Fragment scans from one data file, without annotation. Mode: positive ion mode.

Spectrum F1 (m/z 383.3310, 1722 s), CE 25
strong:
383.3306
weak:
57.0699	81.0699	84.9596	90.9767	95.0855	109.1009	135.1168	159.9692	161.0958	163.1481	175.1117	231.9114	247.2419	267.8641	285.8751	291.8967	319.8232	319.8906	336.8944	337.8098	337.8331	337.9013	355.8212	355.8441	360.8524	365.3200	373.8317

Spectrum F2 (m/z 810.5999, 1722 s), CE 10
strong:
810.6062
weak:
184.0697	793.5309

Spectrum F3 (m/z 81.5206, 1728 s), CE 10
strong:
56.9649	79.0180
weak:
53.0387	54.0339	70.0127	79.0543

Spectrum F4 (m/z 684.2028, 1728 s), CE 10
strong:
684.2018
weak:
178.2270	355.0675	429.0866	430.0879

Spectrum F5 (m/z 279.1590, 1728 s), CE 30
strong:
149.0235	165.8859	183.8964	237.9083	255.8811
weak:
57.0702	71.0858	81.0701	84.9599	95.0858	113.8699	113.9639	120.0809	131.9744	159.9693	167.9015	191.8804	192.9113	193.8805	210.9219	211.8916	214.9639	214.9838	232.9744	253.8807	255.9184	256.8822	273.8918

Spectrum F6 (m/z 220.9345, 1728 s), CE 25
strong:
90.9767	116.0019	134.0125	152.0230	156.9696	157.0285	198.0009
weak:
56.9646	84.9596	97.9915	113.9634	114.9711	131.9740	139.0178	174.9852	175.0389	179.9855

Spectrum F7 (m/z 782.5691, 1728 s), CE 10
strong:
782.5675
weak:
184.0710

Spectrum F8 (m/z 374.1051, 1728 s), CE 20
strong:
194.9739	217.9899	219.9903	238.0009	307.0991	330.1148	333.1508	334.1579
weak:
57.0701	71.0857	212.9845	218.9930	221.9610	221.9857	236.0004	239.9717	239.9959	287.0728	308.1022	309.9013	310.8992	325.1095	331.1173	332.1165	332.1429	333.1717	350.1259	351.1614

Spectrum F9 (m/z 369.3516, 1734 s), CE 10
strong:
369.3514
weak:
135.1164	147.1164	161.1320	220.9343	227.1276	243.2103	322.8684	345.9291

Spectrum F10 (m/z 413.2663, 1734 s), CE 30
strong:
86.0952	189.0150	232.9273	277.8706	301.1404	319.1943	337.2046	413.2664
weak:
57.0683	64.9759	71.0840	80.9464	82.9435	85.0998	89.0582	90.9752	121.0634	133.0847	165.0897	171.0041	178.2303	233.9554	234.9269	250.9380	297.8485	305.8651	325.8445	349.8551

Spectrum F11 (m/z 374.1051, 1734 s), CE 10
strong:
330.1150
weak:
71.0856	217.9898	221.9610	239.9715	244.0993	244.8914	307.0991	331.1180	332.1159	332.1427	333.1182	333.1506	333.1716	334.1110	334.1583	348.1256	350.1259	351.1294	351.1616	352.1214

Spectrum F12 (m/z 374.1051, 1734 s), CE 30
strong:
194.9739	212.9845	217.9899	219.9903	238.0009
weak:
57.0701	71.0857	72.0809	105.0336	166.9791	167.9869	195.9769	196.9741	214.9848	220.9936	221.8756	221.9858	239.9716	239.9963	254.8886	256.8886	287.0729	305.0835	307.0992	331.1355	333.1510	333.1720	334.1568

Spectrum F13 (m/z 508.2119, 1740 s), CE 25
strong:
221.9611	239.9716
weak:
57.0701	71.0858	104.1072	167.9870	202.0651	211.9768	222.9640	240.9745	257.9823	265.9509	266.9587	283.9616	288.0806	302.0600	306.0910	334.0862	352.0967	396.0863	467.1399	485.1509

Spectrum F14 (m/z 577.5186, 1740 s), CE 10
strong:
577.5188
weak:
355.0701

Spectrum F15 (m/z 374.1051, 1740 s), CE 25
strong:
194.9740	212.9845	217.9899	219.9904	238.0009	287.0728	307.0991	330.1146	333.1511
weak:
57.0701	71.0857	72.0810	218.9930	221.8757	221.9858	236.0006	239.9716	239.9960	254.8885	289.0889	305.0835	308.1023	325.1098	331.1359	332.1427	333.1717	334.1574	351.1619

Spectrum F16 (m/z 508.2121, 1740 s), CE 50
strong:
55.9347	105.0337	167.9869	195.9818	221.9611
weak:
57.0702	71.0858	86.0966	104.1072	127.9919	149.0234	149.9764	151.9920	153.9560	165.9713	168.9899	181.9663	183.9818	184.0735	193.9662	199.9769	211.9768	222.9692	238.9640	239.9717	266.9587	308.8079	332.8087

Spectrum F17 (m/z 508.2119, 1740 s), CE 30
strong:
221.9610	239.9716
weak:
57.0701	71.0858	104.1072	167.9869	195.9818	202.0650	211.9767	222.9641	240.9745	257.9820	265.9510	266.9587	283.9616	288.0808	302.0600	422.8036	467.1398

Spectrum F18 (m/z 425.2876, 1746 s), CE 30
strong:
425.2871
weak:
57.0681	64.9757	71.0838	80.9464	82.9431	86.0959	89.0580	90.9752	133.0842	158.9626	178.2279	220.9337	232.9273	248.8995	250.9378	260.9002	288.9214	325.8102	334.8075	334.8455	343.1934	345.2092	365.1930

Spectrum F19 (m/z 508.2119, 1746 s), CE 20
strong:
221.9610	239.9716	283.9615	334.0861	352.0966	396.0864
weak:
57.0701	71.0857	104.1071	202.0652	222.9639	240.9745	257.9821	265.9510	266.9587	283.0031	288.0808	302.0600	306.0914	332.0707	335.0892	353.1000	378.0761	397.0901	467.1391	468.0168	485.1504	485.8118

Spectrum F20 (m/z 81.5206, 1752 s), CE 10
strong:
56.9649
weak:
53.0386	54.0338	79.0179

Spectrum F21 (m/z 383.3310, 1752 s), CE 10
strong:
383.3309
weak:
236.9067	337.9017	360.2487	360.9163

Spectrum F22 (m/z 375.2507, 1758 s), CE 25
strong:
375.2504
weak:
72.0795	80.9466	82.9434	90.9753	230.9158	232.9274	250.9380	264.8721	282.8827	284.8900	333.8517	334.1583	335.1667

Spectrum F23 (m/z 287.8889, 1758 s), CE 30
strong:
208.8830	226.8935	254.8884
weak:
56.9649	57.0700	71.0856	81.0700	84.9597	90.9767	95.0856	105.0699	109.1012	133.1012	135.1168	147.1168	173.0120	175.1481	175.9079	177.0070	189.0071	193.9184	219.0174	236.8777	237.9082	241.0018	255.9188	264.8727	282.8832

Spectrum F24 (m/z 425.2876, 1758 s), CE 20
strong:
425.2869
weak:
80.9461	82.9433	90.9750	158.9628	220.9337	239.1479	288.9213	325.8094	330.8492	334.8076	343.1936	344.1976	345.2098	365.8621	397.8003	397.8338	402.7931	406.8308

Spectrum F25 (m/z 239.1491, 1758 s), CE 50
strong:
55.9336	56.9640	84.9591	89.0591	102.9697
weak:
51.9392	55.0535	57.0691	67.0535	69.0691	70.9571	72.9364	79.0535	81.0692	88.9677	90.9471	91.0535	93.0692	95.0849	108.9576	120.9804	165.9232	171.9294	174.9845	192.9109	198.0007	205.9350	210.9216

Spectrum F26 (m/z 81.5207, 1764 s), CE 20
strong:
56.9649
weak:
53.0387	79.0180	79.0544

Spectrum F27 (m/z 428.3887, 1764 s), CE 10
strong:
428.3882
weak:
81.0695	236.9980	282.9046	300.9153	318.9219	359.0281	369.3510

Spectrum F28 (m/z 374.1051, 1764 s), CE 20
strong:
194.9739	217.9899	307.0990	330.1149
weak:
57.0700	71.0856	72.0809	121.1011	212.9847	218.9926	219.9904	236.0004	238.0008	244.0995	287.0726	289.0884	305.0831	308.1019	325.1098	331.1181	333.1508	333.1717	334.1585	348.1263	351.1613

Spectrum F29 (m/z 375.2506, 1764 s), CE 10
strong:
375.2501
weak:
264.8721	284.8901	333.8515	334.1581	335.1661	352.8315	352.8580	352.9241

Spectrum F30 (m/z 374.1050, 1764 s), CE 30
strong:
194.9739	212.9844	217.9898
weak:
57.0700	71.0856	72.0808	80.9479	81.0699	95.0855	105.0335	109.1011	166.9789	195.9767	203.0728	219.9902	236.0002	238.0012	241.0674	287.0728	305.0834	307.0990	330.1153	333.1509

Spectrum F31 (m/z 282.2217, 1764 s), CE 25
strong:
282.2217
weak:
57.0698	84.9595	89.0598	90.9765	133.0858	134.0966	178.2285	226.8936	231.8993	236.8781	253.8806	254.8886

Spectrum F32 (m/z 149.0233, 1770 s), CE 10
strong:
149.0233
weak:
121.0285	130.9665

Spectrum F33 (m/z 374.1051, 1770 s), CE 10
strong:
330.1150
weak:
57.0700	71.0855	217.9900	244.0994	331.1181	332.1159	333.1508	333.1720	334.1580	348.1250	350.1252	355.2845	374.1055

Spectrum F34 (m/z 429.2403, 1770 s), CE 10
strong:
429.2394
weak:
165.0908

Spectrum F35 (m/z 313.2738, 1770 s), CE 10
strong:
313.2735
weak:
248.9004	295.2266

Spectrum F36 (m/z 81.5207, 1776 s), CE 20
strong:
56.9649
weak:
53.0387	79.0180	79.0543

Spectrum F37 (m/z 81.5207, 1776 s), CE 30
strong:
56.9649
weak:
53.0387	54.0340	55.0543	60.9578	63.9424	67.0418	79.0543

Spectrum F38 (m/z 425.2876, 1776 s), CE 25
strong:
425.2871
weak:
80.9463	82.9433	90.9752	133.0843	156.9470	220.9336	239.1476	280.8635	288.9212	330.8488	334.8071	343.1939	345.2091	365.1935	406.8308

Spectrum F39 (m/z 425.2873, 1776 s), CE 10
strong:
425.2867
weak:
239.1475	288.9212	338.1893	343.1934	356.9084	397.8328	406.8308	407.3303	407.8165

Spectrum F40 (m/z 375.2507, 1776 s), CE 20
strong:
375.2503
weak:
72.0796	80.9467	82.9437	90.9755	230.9157	232.9274	258.8591	264.8724	282.8828	284.8902	287.8846	333.8518	334.1580	335.1666	353.1988

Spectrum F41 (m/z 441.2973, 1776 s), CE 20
strong:
441.2971
weak:
71.0838	80.9461	85.0995	87.0426	89.0583	90.9750	121.0630	133.0845	135.0011	158.9630	165.0899	177.1111	209.1157	271.1526	291.2309	315.1564	315.1788	339.2205

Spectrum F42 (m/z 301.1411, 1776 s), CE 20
strong:
237.9083	301.1412
weak:
72.0807	84.9595	89.0597	117.1019	133.0858	157.1333	177.1119	178.2292	185.1282	206.8874	219.8751	224.8982	228.9128	232.9286	236.8778	236.9205	246.8888	246.9249	250.9377	254.8882	255.9185	259.8929	260.8906	277.9043	278.8721	283.1752

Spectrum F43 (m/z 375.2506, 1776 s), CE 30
strong:
375.2505
weak:
72.0795	80.9466	81.0685	82.9434	84.9582	90.0899	90.9753	128.9522	132.9860	135.0016	202.9204	203.9026	220.9048	226.8926	230.9158	232.9273	249.1090	250.9380	254.8880	264.8723	282.8825	284.8901	286.9745	333.1503	333.8516	335.1668	347.8576

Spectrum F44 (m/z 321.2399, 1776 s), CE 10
strong:
321.2400
weak:
231.0552	293.8995	297.8688	303.2323

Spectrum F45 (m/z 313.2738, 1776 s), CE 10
strong:
313.2732
weak:
80.9477	91.0542	149.0233	205.0857	230.8896	239.2367	248.9003	266.9108	271.9163	277.2158	285.2787	289.8128	289.8824	289.9269	290.9115	294.9271	295.1940	295.2263	307.9139	308.8998

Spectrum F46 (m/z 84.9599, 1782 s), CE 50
strong:
56.9648
weak:
56.0495

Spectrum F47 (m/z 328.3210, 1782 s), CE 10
strong:
328.3208
weak:
72.0801	80.9472	133.0854	174.9916	237.2209	251.0000	252.9968	264.8726	282.8830	283.1748	286.9144	286.9328	287.8886	304.9017	305.8585	305.8995	309.9293	311.1693

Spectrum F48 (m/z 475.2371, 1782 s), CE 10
strong:
475.2368
weak:
86.0965	178.2300	335.1166	353.1267	363.1114	381.1218	432.1236	459.2802

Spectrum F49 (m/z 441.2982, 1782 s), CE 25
strong:
441.2975
weak:
60.0444	71.0854	84.9598	85.1011	89.0595	90.9766	102.9702	121.0647	133.0857	165.0909	280.8678	291.2314	315.1568	315.1789	318.7919	320.8305	323.8151	328.7748	336.1744	336.8024	338.8037	346.7845	395.7986	400.7970	412.8130	413.8103	418.7691

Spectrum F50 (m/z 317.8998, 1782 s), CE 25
strong:
155.0704	222.8987	226.8936	240.9094	246.8075	248.8787	248.9007	254.8884	264.8182	266.9117	274.8024	276.8735	294.8672	294.8839	298.8235	308.8079	313.8482
weak:
84.9599	203.9028	214.8963	221.9136	236.8784	253.8807	267.8962	272.8546	276.8570	292.8132	295.8362

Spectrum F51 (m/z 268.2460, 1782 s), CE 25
strong:
75.0263	77.0419	84.9599	91.0575	93.0368	105.0731	113.9638	131.9744	220.9061	221.9052	222.9023	226.9543	227.9376	240.9115	244.8857	244.9651	245.8759
weak:
73.0470	81.0701	97.1013	119.0891	175.9078	193.9196	216.8910	225.9154	227.9498	239.9176	245.2299

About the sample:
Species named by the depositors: Homo sapiens
Data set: Recurrent unidentified spectra of human plasma (consensus spectra)
